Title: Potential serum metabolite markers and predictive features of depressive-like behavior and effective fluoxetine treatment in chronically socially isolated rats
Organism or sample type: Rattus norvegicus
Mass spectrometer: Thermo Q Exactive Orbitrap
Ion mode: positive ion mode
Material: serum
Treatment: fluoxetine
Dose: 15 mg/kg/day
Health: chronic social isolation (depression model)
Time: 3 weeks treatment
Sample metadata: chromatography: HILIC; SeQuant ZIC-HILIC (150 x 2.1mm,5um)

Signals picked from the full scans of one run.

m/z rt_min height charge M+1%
61.0278 6.05 2.1e4 - -
177.0656 6.05 1.9e4 - -
276.1436 6.11 1.1e6 1 12
316.1359 6.11 7.5e5 1 14
174.1122 6.11 6.8e5 1 7
303.0703 6.11 6.4e5 1 11
74.0964 6.11 5.9e5 - -
128.1068 6.11 4.9e5 1 8
325.0521 6.11 3.1e5 1 13
127.0388 6.11 2.9e5 - -
258.1330 6.11 2.5e5 - -
230.1383 6.11 1.7e5 - -
73.5373 6.11 9.2e4 - -
248.1485 6.11 8.4e4 - -
356.2785 6.11 8.2e4 - -
228.1589 6.11 5.4e4 - -
156.0653 6.11 5.3e4 - -
202.0706 6.11 5.2e4 - -
283.1606 6.11 4.9e4 - -
198.1122 6.11 4.8e4 - -
323.1526 6.11 4.3e4 - -
394.0786 6.11 3.5e4 - -
222.1487 6.11 3.1e4 - -
110.0198 6.16 3.0e5 - -
150.0912 6.16 2.7e5 - -
358.2941 6.16 2.3e5 - -
365.1909 6.16 1.5e5 - -
202.1434 6.16 7.8e4 - -
300.1678 6.16 5.8e4 - -
114.1106 6.16 5.4e4 - -
366.2629 6.16 5.4e4 - -
97.0395 6.16 5.3e4 - -
180.1379 6.16 5.0e4 - -
641.2197 6.16 4.6e4 - -
315.0937 6.16 4.3e4 - -
188.1641 6.16 3.5e4 - -
61.0284 6.16 3.4e4 - -
294.2267 6.16 3.2e4 - -
100.0721 6.16 2.9e4 - -
129.1384 6.16 2.6e4 - -
79.9898 6.16 2.5e4 - -
222.1085 6.16 1.8e4 - -
342.2630 6.22 5.1e5 - -
115.0500 6.22 5.4e4 - -
176.1279 6.27 1.1e6 - -
83.0576 6.27 8.8e5 - -
221.0360 6.27 6.5e5 1 10
156.1381 6.27 2.1e5 - -
286.1390 6.27 3.2e4 - -
105.0445 6.27 1.9e4 - -
467.3006 6.33 1.8e5 2 61
174.1486 6.33 1.2e5 - -
269.0950 6.33 8.9e4 - -
328.2474 6.33 7.4e4 - -
340.2475 6.33 7.2e4 - -
330.2628 6.33 4.8e4 - -
176.0373 6.33 4.7e4 - -
740.5200 6.33 4.7e4 1 51
169.0605 6.33 4.6e4 - -
96.0442 6.33 4.2e4 - -
742.5356 6.33 3.3e4 - -
145.0606 6.33 2.7e4 - -
718.5341 6.33 2.5e4 - -
124.0999 6.33 2.3e4 - -
316.2475 6.39 1.4e6 1 18
116.1068 6.39 7.8e5 1 5
348.1215 6.39 1.7e5 - -
124.0868 6.39 1.1e5 - -
280.0841 6.39 5.8e4 - -
371.3705 6.39 4.9e4 - -
690.5043 6.39 4.7e4 - -
143.1178 6.39 2.4e4 - -
129.0697 6.39 2.1e4 - -
211.0695 6.44 8.5e5 1 15
191.0619 6.44 2.8e5 - -
141.0100 6.44 2.6e5 - -
250.1433 6.44 9.5e4 - -
193.0591 6.44 8.5e4 - -
230.1749 6.44 7.6e4 - -
143.0071 6.44 7.2e4 - -
716.5207 6.44 4.9e4 - -
516.2983 6.50 1.4e6 1 28
118.0861 6.50 6.1e5 - -
498.2875 6.50 2.7e5 - -
398.0532 6.50 2.2e5 - -
538.2802 6.50 2.2e5 - -
462.2662 6.50 2.0e5 - -
125.1072 6.50 1.2e5 - -
647.3925 6.50 1.1e5 - -
381.0269 6.50 8.8e4 - -
63.5224 6.50 4.0e4 - -
110.0600 6.50 3.9e4 - -
255.0912 6.50 3.8e4 - -
108.0807 6.50 2.8e4 - -
628.5360 6.50 2.7e4 - -
193.0412 6.55 6.5e5 1 12
358.1851 6.55 3.2e5 - -
210.0869 6.55 2.2e5 - -
158.1537 6.55 1.8e5 - -
111.0551 6.55 8.6e4 - -
186.1849 6.55 8.6e4 - -
172.1328 6.55 7.3e4 - -
328.3200 6.55 6.9e4 - -
157.0058 6.55 3.6e4 - -
196.0966 6.55 2.5e4 - -
205.0411 6.61 1.3e6 1 17
166.0416 6.61 1.2e6 1 9
125.0151 6.61 1.1e6 1 8
151.0307 6.61 8.8e5 1 12
223.0516 6.61 7.5e5 1 11
116.0704 6.61 6.9e5 - -
436.1591 6.61 6.2e5 - -
150.0548 6.61 5.9e5 1 10
182.0809 6.61 5.1e5 - -
138.9948 6.61 5.1e5 1 7
142.0775 6.61 4.6e5 1 15
242.1744 6.61 4.6e5 - -
342.3358 6.61 4.4e5 - -
64.0159 6.61 4.1e5 - -
163.0306 6.61 3.2e5 1 13
141.0696 6.61 3.2e5 - -
142.1224 6.61 2.4e5 - -
116.0619 6.61 1.9e5 - -
139.0500 6.61 1.9e5 - -
179.0255 6.61 1.8e5 - -
128.0619 6.61 1.8e5 - -
181.9879 6.61 1.7e5 - -
170.1173 6.61 1.6e5 - -
181.0411 6.61 1.6e5 - -
241.0760 6.61 1.4e5 - -
128.0704 6.61 1.4e5 - -
172.0964 6.61 1.4e5 - -
139.9876 6.61 1.3e5 - -
220.0814 6.61 1.3e5 - -
312.1103 6.61 1.2e5 - -
152.0259 6.61 1.0e5 - -
60.0186 6.61 1.0e5 - -
83.0496 6.61 9.3e4 - -
97.0759 6.61 7.6e4 - -
204.0572 6.61 6.6e4 - -
181.0224 6.61 5.7e4 - -
92.1101 6.61 5.6e4 - -
162.0226 6.61 5.4e4 - -
367.3391 6.61 5.2e4 - -
183.0383 6.61 5.1e4 - -
257.1125 6.61 5.1e4 - -
208.0601 6.61 5.0e4 - -
531.3087 6.61 4.7e4 - -
152.1068 6.61 3.9e4 - -
60.0558 6.61 3.8e4 - -
212.1489 6.61 3.4e4 - -
162.1122 6.61 3.4e4 - -
154.0496 6.61 3.2e4 - -
175.0863 6.61 3.1e4 - -
115.0752 6.61 3.1e4 - -
298.3460 6.61 3.1e4 - -
89.0425 6.61 2.9e4 - -
166.0859 6.66 1.3e6 1 9
120.0806 6.66 1.1e6 1 9
86.0962 6.66 9.8e5 - -
224.0947 6.66 8.3e5 - -
188.1278 6.66 7.4e5 - -
166.0531 6.66 6.0e5 - -
358.1123 6.66 5.4e5 - -
222.0676 6.66 5.0e5 - -
105.0422 6.66 3.8e5 - -
115.0541 6.66 3.8e5 - -
813.4695 6.66 3.5e5 - -
139.1189 6.66 3.5e5 - -
213.1229 6.66 3.3e5 - -
122.0268 6.66 3.3e5 - -
213.9826 6.66 2.5e5 - -
236.0833 6.66 2.3e5 - -
176.1132 6.66 1.7e5 - -
224.0646 6.66 1.7e5 - -
312.2161 6.66 1.6e5 - -
172.9560 6.66 1.6e5 - -
117.0696 6.66 1.5e5 - -
129.1044 6.66 1.3e5 - -
130.0497 6.66 1.2e5 - -
316.1358 6.66 1.0e5 - -
435.2055 6.66 9.9e4 - -
225.1229 6.66 9.6e4 - -
238.0801 6.66 8.4e4 - -
126.0218 6.66 8.1e4 - -
162.0758 6.66 8.0e4 - -
170.0724 6.66 7.9e4 - -
289.1537 6.66 7.6e4 - -
122.0598 6.66 7.1e4 - -
199.9749 6.66 7.0e4 - -
215.9792 6.66 6.9e4 - -
246.0674 6.66 6.6e4 - -
205.0969 6.66 5.6e4 - -
109.0759 6.66 5.3e4 - -
149.0150 6.66 5.3e4 - -
174.9532 6.66 5.3e4 - -
238.1114 6.66 5.0e4 - -
169.9770 6.66 4.3e4 - -
137.9872 6.66 3.7e4 - -
103.0541 6.66 3.4e4 - -
